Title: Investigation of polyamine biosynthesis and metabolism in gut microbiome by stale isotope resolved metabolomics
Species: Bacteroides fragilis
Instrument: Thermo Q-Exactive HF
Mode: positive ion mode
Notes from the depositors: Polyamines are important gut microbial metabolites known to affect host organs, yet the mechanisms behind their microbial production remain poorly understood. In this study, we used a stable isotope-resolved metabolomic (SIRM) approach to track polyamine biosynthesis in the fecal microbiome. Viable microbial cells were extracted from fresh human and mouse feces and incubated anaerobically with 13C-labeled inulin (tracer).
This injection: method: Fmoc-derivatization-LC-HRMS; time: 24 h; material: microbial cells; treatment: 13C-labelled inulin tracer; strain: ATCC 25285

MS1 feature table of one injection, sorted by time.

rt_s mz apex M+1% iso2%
1007 113.500 8.6e5 - -
1007 111.538 8.5e5 - -
1007 221.686 8.3e5 - -
1007 116.002 8.0e5 - -
1007 108.537 3.9e6 - -
1007 102.990 2.9e6 - -
1007 118.087 2.6e6 - -
1007 123.503 1.9e6 - -
1007 105.492 1.6e6 - -
1007 132.903 1.4e6 - -
1007 104.008 1.2e6 - -
1007 128.552 1.2e6 - -
1007 120.045 9.5e5 - -
1007 100.530 8.9e5 - -
1008 79.019 5.9e6 - -
1008 162.007 4.3e6 - -
1008 100.025 1.5e6 - -
1008 203.034 1.4e6 - -
1008 395.293 1.3e6 - -
1008 184.028 1.1e6 - -
1008 108.039 1.1e6 - -
1008 97.029 8.7e5 - -
1008 102.971 8.5e5 - -
1008 240.881 8.5e5 - -
1008 93.985 2.0e6 - -
1008 271.917 8.9e5 - -
1008 103.011 8.6e5 - -
1009 83.038 3.0e6 - -
1009 281.908 2.6e6 18 66
1009 116.015 1.8e6 - -
1009 111.995 9.1e5 - -
1009 98.014 8.9e5 - -
1009 238.884 1.3e6 - -
1009 256.895 1.3e6 - -
1009 297.921 1.2e6 - -
1009 115.964 1.1e6 - -
1009 258.892 7.9e5 - -
1010 130.008 6.6e6 - -
1010 94.503 1.0e6 - -
1010 90.530 9.7e5 - -
